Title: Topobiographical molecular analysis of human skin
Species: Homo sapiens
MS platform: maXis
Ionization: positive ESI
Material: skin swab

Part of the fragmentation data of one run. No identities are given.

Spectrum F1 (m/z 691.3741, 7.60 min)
DOMINANT [above 60% of base peak]: m/z 691.3669
MAJOR [25-60%]: m/z 571.4185
MINOR [5-25%]: m/z 365.1352 572.4208
TRACE [below 5%]: m/z 142.9397 151.0462 169.0839 195.0603 237.0710 239.0884 265.1033 283.1122 309.1231 337.0987 347.2551 366.1355 391.2768 395.2850 413.2885 435.3054 455.3300 567.3864 573.4301 589.4366 590.4334 591.4364 688.5378 689.4942

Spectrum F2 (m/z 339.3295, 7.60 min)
DOMINANT [above 60% of base peak]: m/z 337.1034
MAJOR [25-60%]: m/z 303.3046
MINOR [5-25%]: m/z 115.0706 121.1012 125.0958 135.1188 139.1113 139.1495 151.1439 157.1276 163.1208 163.1489 167.1425 168.1467 177.1624 181.1680 181.1920 191.1812 192.1859 197.1825 205.1956 224.2099 233.2269 237.1897 279.2314 313.2033 321.3128 322.3342

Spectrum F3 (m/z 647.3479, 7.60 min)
DOMINANT [above 60% of base peak]: m/z 647.3430
MINOR [5-25%]: m/z 142.9366 239.0913 337.1035 527.3904 567.4444 645.4666
TRACE [below 5%]: m/z 112.9686 155.0038 163.1386 165.0949 185.1534 192.9972 237.1035 240.0899 241.1005 254.1409 256.9412 285.2763 356.1567 365.1358 392.2632 411.2989 523.3452 528.3983 543.3907 568.4523 637.4567

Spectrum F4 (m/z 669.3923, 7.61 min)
DOMINANT [above 60% of base peak]: m/z 589.4301
MAJOR [25-60%]: m/z 590.4315
MINOR [5-25%]: m/z 347.2581 586.4791 591.4304
TRACE [below 5%]: m/z 95.0876 121.0636 136.1100 160.1152 187.0304 242.1916 309.1664 313.3063 314.2250 326.1941 337.1051 348.2552 388.2933 399.2106 413.2449 545.4042 546.8262 567.4493 568.4573 569.4621 584.4727 633.4191 664.9084

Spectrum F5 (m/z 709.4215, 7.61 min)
DOMINANT [above 60% of base peak]: m/z 628.5004 633.4526
MAJOR [25-60%]: m/z 365.1361 629.5018 707.3386
MINOR [5-25%]: m/z 123.0803 135.0843 151.1513 215.0955 227.1252 241.2487 246.9431 283.2663 285.2770 321.3119 330.3335 335.1721 339.3216 355.3167 365.2084 366.1379 377.2299 379.3221 382.2983 419.2693 485.1898 611.4727 634.4566

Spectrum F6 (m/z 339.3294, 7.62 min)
DOMINANT [above 60% of base peak]: m/z 337.1047
MINOR [5-25%]: m/z 105.0306 109.1004 111.1178 125.0944 135.1166 153.1288 167.1414 177.1632 233.2270 237.2206 239.2378 240.2419 241.2116 257.2487 279.2296 296.2047 303.3046 313.2035 321.3098 332.2179 337.2368
TRACE [below 5%]: m/z 103.0766 105.0706 121.1019 163.1525 191.1751 319.2997

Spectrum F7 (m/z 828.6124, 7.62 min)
DOMINANT [above 60% of base peak]: m/z 828.6025
MAJOR [25-60%]: m/z 309.2774
MINOR [5-25%]: m/z 117.0929 173.1510 310.2823 811.5781 812.5723 825.9786
TRACE [below 5%]: m/z 121.1019 123.1266 134.0854 159.0752 161.1308 199.1110 231.1954 245.0499 252.1572 282.2497 289.2357 293.2110 319.2251 337.8983 347.2816 439.3233 441.2760 785.5936 813.5941 824.4398

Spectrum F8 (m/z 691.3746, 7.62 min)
DOMINANT [above 60% of base peak]: m/z 691.3668
MINOR [5-25%]: m/z 119.0865 223.1304 268.1624 269.2456 285.2798 287.1488 313.2121 377.2674 395.2843 413.2556 433.2264 571.4178 572.4169 573.4292 587.4100 590.4300 591.4370 611.4713 675.3831 676.4123 689.4927
TRACE [below 5%]: m/z 156.9008 227.1252 338.1673 413.2858 523.3522 689.3866

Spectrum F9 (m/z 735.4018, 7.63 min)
DOMINANT [above 60% of base peak]: m/z 615.4446
MAJOR [25-60%]: m/z 239.0916 301.2104 379.3198 616.4422 634.4564 635.4552
MINOR [5-25%]: m/z 130.0750 143.0893 151.0332 157.1002 184.0133 237.9891 243.0185 245.1900 271.1844 295.1960 297.2425 305.1830 333.1728 353.2169 411.3163 433.2099 435.3067 633.4480 655.4966 656.5012 683.5205

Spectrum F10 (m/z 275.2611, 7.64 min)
DOMINANT [above 60% of base peak]: m/z 257.2461
MINOR [5-25%]: m/z 97.0658 103.0759 105.0722 106.0713 115.0748 117.0921 121.1006 149.1312 160.1403 175.1487 183.1727 189.0644 195.1328 219.2081 222.1483 256.8678 258.2504 275.2580
TRACE [below 5%]: m/z 139.1494 145.1206 153.1235 173.1544 187.1733 235.2028 260.1575 263.1423

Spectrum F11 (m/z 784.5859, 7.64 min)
DOMINANT [above 60% of base peak]: m/z 309.2792 784.5762
MINOR [5-25%]: m/z 310.2850 661.4712 767.5494 768.5526
TRACE [below 5%]: m/z 89.0610 131.0884 133.0811 133.0975 169.1071 185.1587 194.1203 209.1126 233.7748 263.2455 337.2136 351.2316 353.2874 399.3694 415.2561 417.2846 435.2153 441.3632 508.1516 659.4751 780.4193 782.4168

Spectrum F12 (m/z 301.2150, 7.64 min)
DOMINANT [above 60% of base peak]: m/z 258.2492
MAJOR [25-60%]: m/z 257.2462
MINOR [5-25%]: m/z 96.0868 117.0870 215.2033 221.2246 230.1558 239.2327 240.2381 259.2565 276.2582 301.2125
TRACE [below 5%]: m/z 103.0744 113.0595 113.0933 121.1077 123.1159 137.1419 139.1072 159.1355 177.1518 200.1505 241.2424 258.2112 275.2608 281.6921 282.2837 299.2693

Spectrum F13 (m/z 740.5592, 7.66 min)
DOMINANT [above 60% of base peak]: m/z 309.2781 740.5493
MINOR [5-25%]: m/z 310.2814 403.2870 723.5232 724.5227
TRACE [below 5%]: m/z 80.9350 95.0876 96.0888 97.0971 163.1488 169.1176 225.0742 265.1667 309.2049 311.6748 312.2878 353.3031 365.0982 393.2460 459.2963 476.2440 485.3871 593.4014 725.5338 737.3981 737.4922 738.4001

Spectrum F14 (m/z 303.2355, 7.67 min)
DOMINANT [above 60% of base peak]: m/z 117.0671 123.1162 161.0962 173.1324 257.1968
MAJOR [25-60%]: m/z 107.0861 109.1010 119.0857 147.1177 153.0916 155.0854 163.1437 167.1101 169.0984 187.1463 191.1060 193.1272 197.1296 201.1245 205.1221 211.1449 219.1406 243.2145 247.1674 273.1644 285.2275 287.2359
MINOR [5-25%]: m/z 121.1008

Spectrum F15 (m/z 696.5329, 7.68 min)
DOMINANT [above 60% of base peak]: m/z 309.2784 696.5244
MAJOR [25-60%]: m/z 310.2791 679.5035
MINOR [5-25%]: m/z 94.0724 115.1112 121.0964 133.0847 141.1292 145.1040 147.1191 149.1340 175.1278 177.1096 185.0858 194.0207 207.0190 212.9778 222.1188 246.0940 249.1510 309.1966 332.2373 399.2307 437.2838 680.4962 681.5002 693.4287

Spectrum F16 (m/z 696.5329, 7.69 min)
DOMINANT [above 60% of base peak]: m/z 696.5243
MAJOR [25-60%]: m/z 309.2779
MINOR [5-25%]: m/z 97.0992 99.0407 119.9635 121.1030 123.1157 129.0521 137.1513 142.0804 153.0888 162.1370 174.0743 194.1510 221.1370 241.1902 249.1855 310.2839 320.7549 336.1814 339.2325 402.4234 415.2687 663.4484 679.4933 680.5099 681.5090 694.5043

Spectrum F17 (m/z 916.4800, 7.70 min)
DOMINANT [above 60% of base peak]: m/z 177.0907 789.9926 916.4672
MAJOR [25-60%]: m/z 105.0340 229.9193 321.9319 377.1964 441.2243 453.9563 565.9583 657.9593 677.9734 705.3453
MINOR [5-25%]: m/z 129.0566 178.0962 183.1018 247.9360 248.9115 299.9307 319.9341 431.9467 433.9419 451.3116 563.9849 577.2905 599.2952 678.9572 900.4557

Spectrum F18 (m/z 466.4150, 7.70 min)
DOMINANT [above 60% of base peak]: m/z 449.3827
MAJOR [25-60%]: m/z 450.3869
MINOR [5-25%]: m/z 107.0813 133.0850 144.9866 149.0247 155.1797 175.0621 177.1150 196.1231 199.1561 211.1275 222.1478 225.1101 239.1481 240.1505 257.0721 271.2616 275.2784 279.1485 289.8570 296.1878 299.2951 316.0325 361.3262 383.3101 411.3266 426.3346

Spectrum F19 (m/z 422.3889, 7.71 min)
DOMINANT [above 60% of base peak]: m/z 405.3549
MAJOR [25-60%]: m/z 195.1234 340.2928 406.3611
MINOR [5-25%]: m/z 127.1527 128.1524 133.0882 143.1085 165.0592 171.1317 175.1463 177.1087 189.1713 196.1236 199.1476 231.1284 285.2343 291.2296 307.2642 313.2039 339.0787 339.2786 343.3213 363.3073 395.3230 402.2733 403.3214 407.3565

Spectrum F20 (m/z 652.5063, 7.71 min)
DOMINANT [above 60% of base peak]: m/z 309.2784 652.4980
MAJOR [25-60%]: m/z 337.1051 635.4706
MINOR [5-25%]: m/z 119.0874 123.1209 127.0585 133.0881 137.1001 147.1181 159.1255 193.1548 194.1205 221.1302 238.2225 247.2214 278.1859 310.2784 311.2772 338.1099 359.1955 367.2101 441.2555 483.3611 484.3189 568.3724 613.3926 636.4815

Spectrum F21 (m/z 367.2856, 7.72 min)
DOMINANT [above 60% of base peak]: m/z 365.1353
MINOR [5-25%]: m/z 243.0966 367.2812
TRACE [below 5%]: m/z 101.0614 105.0723 114.1001 115.0557 121.1008 123.0782 127.1123 161.1360 321.2130

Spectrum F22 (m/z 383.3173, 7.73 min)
DOMINANT [above 60% of base peak]: m/z 383.3133
MINOR [5-25%]: m/z 141.0902 341.1748
TRACE [below 5%]: m/z 97.0649 107.0854 110.9510 133.0032 139.1472 143.0014 146.1117 149.0927 163.1056 165.9929 181.0449 193.1933 201.0236 239.2354 322.1987 337.1773 338.3284 339.1685 340.1880 343.1735 343.2729 350.1446 359.1935 367.3167 381.2029

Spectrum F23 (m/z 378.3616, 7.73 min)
DOMINANT [above 60% of base peak]: m/z 151.0951
MAJOR [25-60%]: m/z 133.0847 152.0999 361.3305 362.3298
MINOR [5-25%]: m/z 97.0991 107.0689 107.0879 127.1495 139.1472 142.9348 146.9951 155.1846 173.1415 179.1074 196.1174 213.1635 241.0728 241.1994 269.1240 296.2322 301.3534 337.1079 339.1838 340.2000 341.3084 358.1893 376.3770

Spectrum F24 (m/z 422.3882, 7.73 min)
DOMINANT [above 60% of base peak]: m/z 405.3522
MAJOR [25-60%]: m/z 195.1225
MINOR [5-25%]: m/z 91.0537 95.0876 121.0898 133.0872 134.1039 149.1267 151.1513 177.1153 185.0100 195.0413 196.1202 215.1772 226.9815 243.1302 251.0500 251.2330 258.2274 264.1660 282.2165 338.2809 339.2858 341.2974 366.1363 406.3518 407.3542 420.3046

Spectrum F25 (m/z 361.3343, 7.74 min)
DOMINANT [above 60% of base peak]: m/z 163.0746
MAJOR [25-60%]: m/z 105.0340
MINOR [5-25%]: m/z 106.0378 164.0764 321.2063
TRACE [below 5%]: m/z 91.0499 104.9643 107.0689 109.1031 113.0828 133.0856 149.1558 151.0975 162.8721 162.9279 165.0745 193.1879 216.1846 232.0846 263.2425 273.1512 303.2322 321.2435 329.2683 340.2073 341.2644 342.3042 359.2029

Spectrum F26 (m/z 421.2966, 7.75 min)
DOMINANT [above 60% of base peak]: m/z 421.2930
TRACE [below 5%]: m/z 107.0874 123.1178 129.0881 132.1103 133.0843 141.0913 150.0995 161.0929 163.1132 163.1436 167.0860 176.9904 193.1685 200.1139 207.1048 264.0754 319.2998 339.1811 339.2870 340.2900 357.1915 377.2994 379.3043 381.2870 383.3253 405.3544 416.8786

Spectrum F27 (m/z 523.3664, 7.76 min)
DOMINANT [above 60% of base peak]: m/z 523.3610
TRACE [below 5%]: m/z 92.0563 111.1207 135.1166 143.1097 159.1129 175.1540 209.1500 210.1491 211.0939 213.1692 215.1322 229.1907 238.1057 238.9626 309.2774 310.2781 314.2735 350.1779 480.3447 481.3680 485.2412 489.3584 491.3807 504.3959 507.3318 521.3464 521.4162

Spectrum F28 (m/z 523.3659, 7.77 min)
DOMINANT [above 60% of base peak]: m/z 523.3581
MINOR [5-25%]: m/z 229.1979 309.2744 310.2820 521.3470
TRACE [below 5%]: m/z 104.0637 121.0942 123.0759 130.0818 131.0865 135.1189 137.0930 141.1669 145.1015 151.1488 153.0936 177.1015 203.1747 247.2087 267.1638 286.2223 301.1786 479.3925 480.3470 483.3478 485.2456 520.3525 521.4136

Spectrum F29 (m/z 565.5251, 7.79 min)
DOMINANT [above 60% of base peak]: m/z 265.2527
MAJOR [25-60%]: m/z 247.2405 283.2637
MINOR [5-25%]: m/z 97.0684 105.0662 107.0853 135.1167 137.1362 149.1330 169.1926 171.1366 181.1541 195.1750 200.1776 213.1862 227.2095 239.1564 251.1284 266.2538 284.2673 309.2795 474.9304 529.4952 530.5070 549.4615 551.4478 563.3907 563.4337

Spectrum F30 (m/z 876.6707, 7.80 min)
DOMINANT [above 60% of base peak]: m/z 876.6611
MINOR [5-25%]: m/z 133.0860 697.6136 859.6404 860.6672 861.6315 873.5522
TRACE [below 5%]: m/z 95.0857 127.1482 129.0679 153.0913 177.1120 194.1273 195.0914 313.1863 325.1609 339.2326 362.1826 395.3665 395.9163 415.2485 419.1068 443.3633 467.3581 545.3258 565.3002 597.4629 860.6080

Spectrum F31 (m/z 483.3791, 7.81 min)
DOMINANT [above 60% of base peak]: m/z 481.3627 483.3775
MINOR [5-25%]: m/z 95.0838 109.0969 119.0874 133.0886 141.1103 142.1254 163.0702 167.0373 172.1115 208.0245 212.9053 239.1011 287.2057 289.2209 290.1990 305.2494 321.2252 369.7370 378.1886 427.1603 443.3591 463.4171 464.3646 465.3463 480.3498 481.2872

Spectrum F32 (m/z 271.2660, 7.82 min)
DOMINANT [above 60% of base peak]: m/z 271.2624
MINOR [5-25%]: m/z 95.0856 103.0783 109.1017 111.0824 117.0920 121.0994 125.0945 125.1271 129.1289 130.9906 137.1304 139.1114 144.1045 159.1406 167.1823 169.1900 178.1723 181.1544 185.1535 187.1655 191.1812 216.1993 233.2245 237.2169 239.1164 251.2353 269.2408

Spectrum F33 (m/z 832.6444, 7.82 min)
DOMINANT [above 60% of base peak]: m/z 832.6370
MINOR [5-25%]: m/z 133.0862 233.1916 265.1656 561.3499 815.5993 816.6058 829.4990
TRACE [below 5%]: m/z 115.0771 119.0831 125.0960 183.2159 213.1578 217.1769 230.1561 243.1830 249.1385 251.0629 349.2783 350.7701 377.3046 381.3000 391.2535 405.2885 471.2196 481.3750 497.4116 830.3771

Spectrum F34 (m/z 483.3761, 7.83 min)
DOMINANT [above 60% of base peak]: m/z 481.3617 483.3695
MINOR [5-25%]: m/z 110.1086 113.0958 125.1360 133.0863 141.1088 156.0876 171.1016 177.1175 193.0830 195.1134 198.8082 203.1776 221.1390 221.2278 227.1289 238.2716 239.1525 240.1476 310.2339 325.2899 394.3589 435.3716 436.3687 445.3689 480.3916 481.2932

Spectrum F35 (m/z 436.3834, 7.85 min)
DOMINANT [above 60% of base peak]: m/z 436.3794
MINOR [5-25%]: m/z 91.0556 94.0608 120.0767 130.0796 131.0771 132.0807 143.0823 156.1425 171.1113 175.1489 183.0975 185.0425 195.1235 198.0855 208.1724 257.2283 262.2466 329.1674 345.2349 388.3539 389.2462 406.3683 415.3268 418.3696 419.3306 421.3341 433.3381

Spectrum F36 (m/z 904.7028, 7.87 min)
DOMINANT [above 60% of base peak]: m/z 904.6939
MINOR [5-25%]: m/z 109.1031 143.0871 149.0611 159.1380 173.1553 204.9871 210.1377 215.1422 231.1956 239.1810 262.1242 289.2340 291.2058 309.2015 310.1113 310.2128 337.8130 347.2522 364.2668 403.1297 455.2274 495.3680 513.3558 565.3708 751.4802 853.4372 901.6545

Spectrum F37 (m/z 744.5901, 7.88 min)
DOMINANT [above 60% of base peak]: m/z 744.5816
MINOR [5-25%]: m/z 133.0858 727.5532 728.5578
TRACE [below 5%]: m/z 164.0849 177.1096 179.1291 181.1226 221.1359 245.1436 269.2764 313.3089 337.1005 338.1165 353.2121 357.3266 358.3502 407.2966 417.2993 440.3497 445.3795 566.4780 571.3250 647.4703 684.5406 690.4388 707.4799 729.5579

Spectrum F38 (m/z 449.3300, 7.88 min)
DOMINANT [above 60% of base peak]: m/z 447.3471
MAJOR [25-60%]: m/z 87.8885 111.0809 121.0658 125.0605 151.1466 160.0173 165.1308 172.0732 177.0909 179.0892 201.1252 223.0577 225.1042 235.2092 243.2389 259.2478 309.2121 309.2506 315.2271 321.2145 327.1791 328.3130 331.2596 365.1327 392.2336 429.2199 432.3846

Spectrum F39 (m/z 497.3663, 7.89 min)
DOMINANT [above 60% of base peak]: m/z 381.2748
MINOR [5-25%]: m/z 109.0657 119.0831 133.9520 146.9566 148.0845 150.0606 223.1395 230.1953 239.1534 244.1795 259.2382 283.1728 295.2326 296.2563 345.2322 355.2383 375.3056 379.2614 382.2838 388.2271 395.3015 409.2935 423.2847 439.3170 440.3232 494.3336 495.3584

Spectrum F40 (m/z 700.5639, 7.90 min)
DOMINANT [above 60% of base peak]: m/z 700.5560
MINOR [5-25%]: m/z 683.5291 684.5316
TRACE [below 5%]: m/z 117.0995 131.0716 133.0833 139.1107 141.1670 149.0564 169.0479 177.1122 221.1345 265.1724 283.2632 283.3502 309.1949 313.3096 314.3122 314.6907 337.1084 338.1138 347.1560 397.2389 402.2480 406.2860 459.2846 685.5329 698.5022

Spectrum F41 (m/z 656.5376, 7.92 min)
DOMINANT [above 60% of base peak]: m/z 656.5305
MAJOR [25-60%]: m/z 639.5020
MINOR [5-25%]: m/z 133.0860 177.1124 265.1618 415.2503 640.5085
TRACE [below 5%]: m/z 131.0672 135.1121 141.1174 155.1797 221.1354 304.1976 309.1898 313.3134 319.1881 327.1985 327.2762 339.1849 353.2130 357.3317 358.3408 402.3796 416.2571 507.4260 596.4835 641.5164 653.4523

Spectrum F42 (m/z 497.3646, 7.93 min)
DOMINANT [above 60% of base peak]: m/z 381.2751 495.3389
MAJOR [25-60%]: m/z 439.3222 440.3277 495.5331
MINOR [5-25%]: m/z 124.9871 134.0648 185.1345 207.1278 209.1186 214.9965 229.1406 249.1291 267.2192 284.1205 299.2654 315.2447 356.2658 361.3227 364.2327 367.2978 371.3100 413.3008 477.3839 479.4042 482.4416 494.4012 495.3946

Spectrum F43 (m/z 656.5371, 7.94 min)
DOMINANT [above 60% of base peak]: m/z 656.5289
MAJOR [25-60%]: m/z 639.5041
MINOR [5-25%]: m/z 133.0852 177.1124 347.2261 365.2375 640.5074
TRACE [below 5%]: m/z 116.0818 123.0738 149.0952 161.1183 177.1387 255.2327 261.1131 265.1585 283.2865 307.2606 309.1913 313.3080 323.8427 357.3318 358.3458 399.2745 401.3671 415.2574 595.4742 641.5031 653.5198

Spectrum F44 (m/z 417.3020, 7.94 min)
DOMINANT [above 60% of base peak]: m/z 417.2979
MINOR [5-25%]: m/z 149.0586 253.2163
TRACE [below 5%]: m/z 105.0337 109.1010 113.0998 145.1064 155.0856 157.0994 165.0822 171.1354 191.1321 232.1756 235.1329 254.2185 269.2546 300.8567 305.2389 327.9996 353.3217 354.3259 363.3225 379.3322 381.3187 396.3811 399.3243 415.1512 415.2789

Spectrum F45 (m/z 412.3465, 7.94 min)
DOMINANT [above 60% of base peak]: m/z 141.0908
MINOR [5-25%]: m/z 97.0656 98.0674 123.0802 142.0932 159.1008 237.2205 255.2315 365.1984 377.3059 395.3134
TRACE [below 5%]: m/z 95.0843 105.0700 121.0999 135.1160 136.1217 137.0559 143.0920 217.1700 238.2133 327.2300 328.2409 329.1708 349.2932 351.3088 396.3210 396.3684 409.3779

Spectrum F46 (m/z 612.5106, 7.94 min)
DOMINANT [above 60% of base peak]: m/z 612.5044
MAJOR [25-60%]: m/z 595.4767
MINOR [5-25%]: m/z 133.0854 177.1121 221.1384 313.3095 357.3344 371.2277 596.4831 597.4888
TRACE [below 5%]: m/z 95.0871 112.0828 117.0737 141.1127 143.0704 167.1735 223.1364 265.1642 269.2852 295.1814 309.1887 327.2034 358.3400 372.2330 419.3584 463.3808 490.4074 507.4223

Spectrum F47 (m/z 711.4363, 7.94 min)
DOMINANT [above 60% of base peak]: m/z 711.4281
MINOR [5-25%]: m/z 125.0938 193.1078 247.2183 283.2531 301.1154 321.1396 330.2217 362.1852 365.1323 365.1907 366.1378
TRACE [below 5%]: m/z 95.0857 161.1309 203.0218 241.2273 268.2375 271.0717 300.1983 303.0958 303.2377 320.1284 329.2143 403.2616 425.3334 478.3555 695.5018 709.4004

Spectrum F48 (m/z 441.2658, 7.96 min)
DOMINANT [above 60% of base peak]: m/z 441.2593
MINOR [5-25%]: m/z 131.0862 363.2088 439.3145 439.3429
TRACE [below 5%]: m/z 105.0682 107.0854 135.1190 137.1257 143.0015 151.0990 185.1291 191.1730 213.1578 225.2295 271.2060 284.7006 300.2930 355.2907 367.7247 368.1328 391.3401 395.2993 418.8910 423.3649 424.3363 425.3469 438.3180

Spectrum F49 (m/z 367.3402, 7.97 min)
DOMINANT [above 60% of base peak]: m/z 365.1354
MAJOR [25-60%]: m/z 367.3357
MINOR [5-25%]: m/z 105.0682 119.0868 123.1196 133.1022 145.1016 159.1200 173.1298 199.1488 227.1781 243.0978 255.1996
TRACE [below 5%]: m/z 109.1029 112.1207 117.0048 125.1318 127.1549 131.0831 135.1174 147.1164 151.1433 157.1035 161.1324 185.1312 241.1978 247.2379 261.2610

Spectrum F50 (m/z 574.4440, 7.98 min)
DOMINANT [above 60% of base peak]: m/z 574.4355
MINOR [5-25%]: m/z 141.1130 188.8624 195.1414 196.9706 198.1780 229.1467 235.2641 244.1857 257.1423 265.1819 266.2191 270.2474 278.1130 313.1899 314.2218 334.2083 349.2078 385.7197 395.3310 406.2900 406.3621 410.9243 447.3539 527.3532 529.4878 532.3330 571.3915

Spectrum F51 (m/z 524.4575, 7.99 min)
DOMINANT [above 60% of base peak]: m/z 507.4255
MAJOR [25-60%]: m/z 508.4282 524.4521
MINOR [5-25%]: m/z 133.0844 177.1117 283.1741 313.3088 357.3362 509.4308
TRACE [below 5%]: m/z 221.1419 284.1761 314.3124 463.3989
